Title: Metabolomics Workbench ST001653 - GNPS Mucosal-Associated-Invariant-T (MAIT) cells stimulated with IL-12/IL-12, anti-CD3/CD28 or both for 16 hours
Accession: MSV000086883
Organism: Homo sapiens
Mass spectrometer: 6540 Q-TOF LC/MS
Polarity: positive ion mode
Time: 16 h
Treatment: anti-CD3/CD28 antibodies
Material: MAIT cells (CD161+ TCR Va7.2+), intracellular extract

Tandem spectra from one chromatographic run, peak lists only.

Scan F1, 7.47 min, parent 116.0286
# peak_mz|relative abundance
90.9022|75.4
75.0007|93.1
61.0023|20.4
60.9854|100.0

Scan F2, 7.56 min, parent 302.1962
# peak_mz|relative abundance
302.1923|84.0
298.1990|12.0
273.7127|16.2
270.8122|25.9
267.2021|19.7
215.8629|62.4
206.9191|33.9
202.1038|68.0
178.9149|28.6
169.0145|35.4
168.9653|60.1
161.0585|14.9
145.0086|33.8
137.0552|43.8
129.9013|11.4
103.1381|6.2
103.0949|85.2
102.0904|100.0
97.9890|8.6
97.9691|54.1
84.0795|58.0
71.0117|14.7

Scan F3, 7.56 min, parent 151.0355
# peak_mz|relative abundance
122.9686|16.3
116.1097|5.4
104.9571|46.7
78.9520|40.2
69.0162|5.3
68.9816|83.9
68.0160|23.8
67.0522|12.6
66.0188|100.0
60.9867|36.0

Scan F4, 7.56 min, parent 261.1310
# peak_mz|relative abundance
261.1291|68.6
188.9030|11.3
171.9083|45.1
119.1479|15.5
84.9591|100.0

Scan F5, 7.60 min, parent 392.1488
# peak_mz|relative abundance
368.9073|9.3
368.8744|33.5
343.2956|65.1
328.9124|6.4
328.8649|61.8
274.2071|5.8
270.8904|18.7
270.8663|18.6
265.8702|97.7
241.0177|16.3
240.9594|12.8
240.9416|47.2
232.9765|34.4
222.9731|4.7
222.9458|24.6
222.9184|100.0
212.0519|84.7
160.8441|18.2
142.8958|12.5

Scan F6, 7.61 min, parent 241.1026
# peak_mz|relative abundance
202.8497|6.8
187.9153|8.3
187.8594|100.0
165.8979|6.4
165.8625|73.4
139.0383|4.9
139.0087|53.6
138.1416|4.0
138.0913|54.2
132.1027|30.1
111.0787|53.1
103.9559|18.0

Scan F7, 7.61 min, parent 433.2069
# peak_mz|relative abundance
398.8039|43.5
376.6994|19.2
361.0860|7.0
350.1482|5.0
342.8125|9.5
337.9623|50.9
334.7602|32.8
294.1517|21.4
249.1993|6.4
242.8616|9.4
155.1233|5.7
155.1040|9.4
155.0690|100.0
136.0616|48.5

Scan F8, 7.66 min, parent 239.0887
# peak_mz|relative abundance
172.8842|12.8
172.8583|47.6
135.9564|6.8
135.9046|100.0
92.9497|23.3
87.9801|58.0
83.9851|10.2

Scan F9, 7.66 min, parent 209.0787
# peak_mz|relative abundance
155.1701|5.6
153.0927|5.5
153.0563|78.0
152.9781|48.5
152.8926|17.3
138.9626|19.9
136.0836|7.8
136.0507|59.2
127.9853|6.0
127.9533|77.4
125.0002|7.8
124.9638|100.0
123.0008|7.0
122.9697|62.1
121.0496|44.4
100.9884|51.8

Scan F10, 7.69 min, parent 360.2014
# peak_mz|relative abundance
360.2015|56.2
278.8029|7.4
261.1148|18.5
260.8167|13.8
260.1122|100.0
221.0866|5.9
220.0820|41.9
203.0549|37.3
187.0591|8.0
160.0958|4.0
136.0677|8.7
110.0081|9.5
102.0928|13.9
99.0422|8.3
85.0641|7.5
73.0279|12.8

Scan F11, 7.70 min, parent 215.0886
# peak_mz|relative abundance
199.9468|6.2
199.9265|33.2
198.9934|4.1
198.9338|71.4
173.1022|8.7
173.0775|39.6
154.0936|29.0
137.9611|69.4
136.9284|70.9
135.9110|100.0
111.8693|27.0
111.0410|36.2
96.9245|9.1

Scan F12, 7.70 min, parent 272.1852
# peak_mz|relative abundance
272.1830|34.4
255.1343|45.5
238.8726|33.2
230.8863|17.7
213.8617|10.9
199.8002|27.8
197.2221|12.9
197.1182|12.3
183.1556|6.3
157.8906|28.1
156.8890|9.9
145.0201|44.9
140.8266|8.5
136.9301|35.9
124.1179|100.0
123.1158|60.1
121.1033|18.8
91.0562|47.7
84.9627|7.0
74.9682|7.3
74.9310|74.3
70.0638|40.9
68.9431|62.5

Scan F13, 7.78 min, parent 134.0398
# peak_mz|relative abundance
121.0882|80.8
93.0117|16.6
75.0901|6.9
75.0026|70.6
60.9863|100.0

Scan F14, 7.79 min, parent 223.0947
# peak_mz|relative abundance
159.9446|46.4
156.8900|100.0
151.9224|25.0
149.0235|19.6
145.1585|9.5
142.9342|40.7
137.9626|58.7
121.0294|16.5
115.9462|20.2
99.9597|5.1
99.9440|13.4
94.0566|13.4
86.9075|5.8
84.9580|18.6
63.0463|10.1

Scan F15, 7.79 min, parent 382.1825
# peak_mz|relative abundance
330.9662|10.2
329.7737|22.0
323.7979|9.1
306.8372|29.8
287.0471|9.8
264.7627|53.4
260.8485|9.1
188.8158|4.3
185.1194|20.9
184.1672|91.0
141.9554|99.4
124.1206|100.0
120.0646|50.1
87.0536|34.7
84.1148|5.4
84.0796|88.2

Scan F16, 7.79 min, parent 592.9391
# peak_mz|relative abundance
587.3441|5.5
587.2557|100.0
544.0812|4.8
530.4095|7.8
526.9211|37.7
518.8240|18.6
502.4449|12.9
500.1399|19.0
494.7957|11.0
494.7293|77.9
479.4698|30.4
463.8882|67.2
462.9315|30.0
409.4851|10.8
394.9306|7.7
136.0578|30.0
98.1235|38.5
81.0765|6.5
81.0649|29.8
80.9490|25.4

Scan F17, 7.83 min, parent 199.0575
# peak_mz|relative abundance
184.0727|54.3
171.2095|7.0
142.0659|12.0
124.9671|39.0
115.9762|4.8
114.9553|9.1
113.9823|11.7
113.9652|23.8
111.9778|30.3
102.0909|100.0
99.0832|12.3
96.9587|20.7
86.0952|41.4
80.9463|9.9
68.9348|20.5
62.0587|21.9

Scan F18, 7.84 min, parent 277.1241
# peak_mz|relative abundance
259.2230|8.0
206.7592|21.9
190.9830|75.7
189.8235|18.1
182.1729|6.6
182.1162|88.8
180.8920|100.0
158.9464|13.4
145.0148|74.4
136.0600|62.6
90.0861|8.8
90.0533|88.4
85.0836|93.8

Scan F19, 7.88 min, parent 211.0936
# peak_mz|relative abundance
211.0926|26.4
152.9788|100.0
140.9595|17.4
139.9902|12.5
122.9693|16.6
101.9369|13.6
99.0786|15.5

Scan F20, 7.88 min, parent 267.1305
# peak_mz|relative abundance
232.9044|7.6
207.0740|35.2
200.8536|43.9
198.8947|57.8
192.8427|100.0
154.1447|8.8
133.9572|10.1
133.9255|95.7
112.1138|48.0

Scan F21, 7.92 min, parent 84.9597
# peak_mz|relative abundance
80.9401|100.0

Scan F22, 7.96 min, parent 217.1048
# peak_mz|relative abundance
217.1023|78.8
208.9234|61.1
198.9443|4.7
198.9296|11.6
160.9347|4.7
160.8747|53.8
158.9213|12.7
155.1234|5.0
155.0701|100.0
150.1612|11.7
144.0993|9.1
136.9283|43.7
127.8633|83.3
124.8984|51.0
114.9559|30.7
112.8998|90.5
111.8894|36.7
100.0744|34.3
98.0411|7.7

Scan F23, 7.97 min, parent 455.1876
# peak_mz|relative abundance
455.1812|100.0
439.7798|31.6
419.7577|15.2
409.9975|11.5
394.7718|51.5
394.7252|63.2
378.8101|36.9
371.8410|81.2
364.9458|4.8
352.8965|44.8
349.7416|44.9
286.9756|7.6
286.9374|50.8
221.8292|20.8
206.9181|30.6
109.9056|15.7

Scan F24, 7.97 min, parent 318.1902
# peak_mz|relative abundance
318.1859|34.9
307.1690|21.2
301.9599|9.2
284.7290|11.4
279.7609|46.2
259.1153|57.6
241.9364|17.5
238.8284|100.0
228.8287|8.1
194.9036|6.4
194.8411|97.1
191.8576|72.2
185.1670|27.2
147.0411|34.2
136.0738|8.5
136.0578|5.4
99.9305|13.4
82.9214|5.5

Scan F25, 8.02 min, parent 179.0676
# peak_mz|relative abundance
176.8549|4.6
164.1047|16.5
142.0061|8.4
141.8927|5.9
140.9512|57.1
139.1389|4.3
138.0652|68.7
123.0917|20.5
122.9514|67.9
120.9532|15.8
98.0227|4.9
97.9681|100.0
96.9734|28.3
95.9724|74.9
63.0833|21.0

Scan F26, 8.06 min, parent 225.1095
# peak_mz|relative abundance
170.9456|19.1
156.8868|21.4
153.9111|100.0
139.1060|4.6
139.0525|51.4
124.9900|56.8
113.9766|4.6
113.9590|9.8
113.9374|71.7
90.9742|92.5

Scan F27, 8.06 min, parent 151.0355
# peak_mz|relative abundance
134.0806|5.2
128.8922|52.7
104.9563|34.8
82.0132|30.3
73.0008|31.0
70.9783|9.0
68.9816|100.0
68.0144|7.5
67.9330|24.7
66.0167|47.3

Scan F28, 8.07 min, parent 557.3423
# peak_mz|relative abundance
557.3444|100.0
544.0045|13.0
526.6926|56.2
524.1479|13.0
524.1201|45.1
523.8039|10.6
513.2516|6.5
513.1650|11.3
486.0053|3.6
485.6909|4.7
485.3578|20.8
467.3764|10.3
405.9797|55.3
396.9343|30.5
394.8293|27.9
388.9593|16.4
385.1199|16.0
335.7272|11.7
335.0167|13.0
324.1053|42.6
308.1605|4.1
258.9666|61.7
252.1017|60.9
220.9715|4.9
220.9306|50.3
212.0695|75.6
136.0613|19.0

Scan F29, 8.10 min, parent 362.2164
# peak_mz|relative abundance
328.3449|17.8
290.8877|54.1
283.8286|27.8
283.1070|26.5
281.7703|30.7
262.3121|11.1
255.3221|6.2
255.0739|19.9
248.8817|26.7
240.0652|34.6
214.9161|24.2
183.1493|46.5
152.1041|4.7
152.0587|89.9
143.0524|25.4
142.9903|5.4
102.0924|100.0

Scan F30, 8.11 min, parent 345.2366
# peak_mz|relative abundance
345.2368|46.2
331.2004|10.1
282.9886|29.1
265.8249|34.2
244.7952|6.2
222.1618|14.2
177.1042|22.4
162.0736|24.0
160.0593|24.6
154.0836|34.4
148.9420|12.7
136.0605|59.2
102.1196|14.2
102.0918|100.0
72.9239|8.5

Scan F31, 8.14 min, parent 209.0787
# peak_mz|relative abundance
169.0174|27.7
167.9166|19.7
153.0055|12.3
152.9802|69.6
150.9127|28.7
123.0039|6.2
122.9665|100.0
122.0666|6.1
122.0203|98.5
120.1264|8.6
120.1079|7.4
120.0802|69.8
118.9205|22.2
108.9129|48.8
81.0973|13.0

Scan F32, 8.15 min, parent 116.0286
# peak_mz|relative abundance
90.9018|100.0
88.0583|6.1
88.0130|98.4
80.9991|17.6
77.0074|7.1
74.9995|16.5
72.9752|4.8
72.9401|99.7
72.0784|83.6
71.9581|6.3
71.9295|83.0

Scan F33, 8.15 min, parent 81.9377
# peak_mz|relative abundance
81.9367|100.0

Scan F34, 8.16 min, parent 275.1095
# peak_mz|relative abundance
275.1071|62.8
259.2656|13.6
259.1112|36.5
256.9519|5.2
256.8678|58.8
234.0404|7.4
233.7652|4.5
216.2297|4.5
216.1982|13.5
216.1549|100.0
166.8706|29.0
124.1093|8.4
120.0769|5.2
120.0541|26.2
120.0411|58.7
110.8945|5.0
84.1190|5.8
84.0800|86.7

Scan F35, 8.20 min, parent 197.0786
# peak_mz|relative abundance
151.1105|17.8
138.9991|5.4
138.9492|100.0
137.0044|39.8
108.0429|76.5
96.9894|4.6
96.9586|59.8
95.0089|4.6
94.9920|6.8
94.9668|68.8
87.9612|50.1
71.9287|49.4
61.0695|18.8

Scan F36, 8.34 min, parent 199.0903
# peak_mz|relative abundance
152.0611|8.9
150.9622|26.5
145.0464|45.7
139.0973|7.0
139.0732|27.5
131.0462|25.5
118.8791|13.1
116.9760|26.0
115.9792|15.3
102.9438|17.6
102.0892|33.7
100.9455|16.7
96.9617|58.6
85.0909|4.4
85.0649|56.7
84.9582|43.3
76.9258|55.6
72.0918|10.8
62.0578|100.0

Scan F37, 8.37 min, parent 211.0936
# peak_mz|relative abundance
191.9393|9.2
158.9190|32.4
153.9763|14.2
122.9681|57.9
122.9425|68.4
117.0239|6.0
113.9841|11.2
96.9895|5.9
96.9606|58.3
89.9380|25.5
84.9571|8.0
70.0979|5.0
70.0653|100.0

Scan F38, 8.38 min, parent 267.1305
# peak_mz|relative abundance
251.1732|4.7
251.1255|41.5
241.9208|34.7
221.1716|16.5
221.1378|7.8
220.8758|17.2
209.0368|23.4
208.1002|88.3
184.1107|58.5
184.0089|5.7
183.9308|100.0
167.9160|28.8
145.0399|6.4
145.0152|45.9
118.1363|5.8
118.1190|8.9
118.0866|98.3
103.0745|10.5
103.0401|81.2
88.1160|14.6
84.9578|54.7
76.8965|4.8
72.9441|10.9

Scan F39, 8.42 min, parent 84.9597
# peak_mz|relative abundance
67.9337|100.0
61.8241|15.0

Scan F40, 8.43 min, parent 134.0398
# peak_mz|relative abundance
116.0266|25.7
110.1103|8.1
110.0705|84.3
93.0119|100.0
86.0161|48.3
80.0689|5.0
80.0469|33.5
74.0205|21.7
67.0920|5.4
67.0531|83.5
64.9259|26.7

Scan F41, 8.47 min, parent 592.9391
# peak_mz|relative abundance
562.3989|8.3
561.9186|32.4
560.9059|61.6
560.1405|15.2
556.9913|10.9
550.8859|57.5
547.8332|7.7
547.7523|14.1
545.2466|6.0
545.1323|68.8
539.9185|12.8
534.1687|42.3
507.6895|72.0
503.9464|6.5
500.5236|8.7
500.1754|49.4
482.8736|32.6
468.2915|11.4
441.7719|53.5
371.9074|15.8
314.2385|19.8
312.8347|56.0
253.8456|32.9
251.9187|13.0
151.1147|23.4
136.0623|100.0
129.9857|46.2
115.1534|12.4

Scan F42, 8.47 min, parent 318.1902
# peak_mz|relative abundance
285.0907|6.6
275.7897|6.7
255.1762|9.2
240.8785|78.6
238.8719|44.4
235.9427|19.2
212.0093|22.1
205.8672|95.4
194.8402|43.4
183.1031|26.8
180.2044|5.4
180.1471|100.0
105.0687|78.6

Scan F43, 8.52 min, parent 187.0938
# peak_mz|relative abundance
152.9016|23.6
146.9612|17.7
141.1158|11.0
108.9052|13.0
101.0146|27.5
72.9378|100.0

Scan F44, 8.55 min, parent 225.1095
# peak_mz|relative abundance
225.1080|44.6
187.1892|4.1
165.1382|100.0
156.8880|33.8
154.8913|70.8
152.9817|65.0
150.0797|52.9
136.0253|76.6
114.0658|4.7
100.0463|5.3
100.0201|53.6
90.9832|8.1
70.0637|66.2

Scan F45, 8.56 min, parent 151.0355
# peak_mz|relative abundance
143.0357|11.1
136.0901|4.4
136.0755|11.6
123.1120|6.3
123.0919|29.5
108.1338|5.2
68.9820|100.0
65.9232|30.6

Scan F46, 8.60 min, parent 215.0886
# peak_mz|relative abundance
215.0893|10.1
186.0394|16.0
169.0987|4.7
169.0528|67.0
141.0336|33.7
111.0423|53.9
90.0663|7.2
90.0575|13.5
87.0435|43.1
84.9988|6.1
84.9589|100.0
67.0571|4.6
67.0199|95.4

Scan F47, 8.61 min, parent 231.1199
# peak_mz|relative abundance
231.1191|100.0
188.1724|18.2
177.1010|27.3
175.9765|6.8
173.1010|5.2
160.9880|13.0
152.9330|4.1
152.9052|30.2
138.0182|59.7
137.9165|43.8
113.9057|16.3
112.9060|22.0
112.8974|51.8
86.0303|5.9
84.9607|48.2
72.0812|32.0

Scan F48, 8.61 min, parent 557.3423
# peak_mz|relative abundance
524.7812|13.0
512.9680|7.4
511.8813|20.4
506.3569|29.9
485.7833|8.2
485.3546|68.1
469.8053|77.3
462.7818|19.2
437.2504|6.1
437.2058|29.3
436.5338|6.4
436.0872|24.1
434.2930|14.3
423.7903|25.3
382.1917|10.7
382.1115|100.0
337.3338|6.6
323.2208|7.9
308.0660|9.9
184.9463|8.1
184.1696|39.6
152.0546|29.0
89.0686|22.1

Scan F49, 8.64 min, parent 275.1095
# peak_mz|relative abundance
260.2529|7.6
254.8459|83.1
229.8668|13.8
218.8418|38.5
217.2490|16.9
189.0430|41.2
177.8914|45.0
162.8564|16.3
157.9263|6.3
157.8951|43.7
147.9115|5.7
137.9963|8.1
137.9634|63.2
125.9650|4.5
84.9731|14.3
84.9594|28.7
74.0960|7.4
74.0591|100.0

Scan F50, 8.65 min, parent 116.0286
# peak_mz|relative abundance
90.9036|61.2
76.9890|4.5
75.0018|31.7
73.0246|4.5
73.0122|7.1
72.9870|100.0
72.9528|16.8
66.0183|25.6
65.0604|9.0
65.0383|77.4

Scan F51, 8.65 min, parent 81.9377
# peak_mz|relative abundance
72.2916|9.3
62.4842|100.0
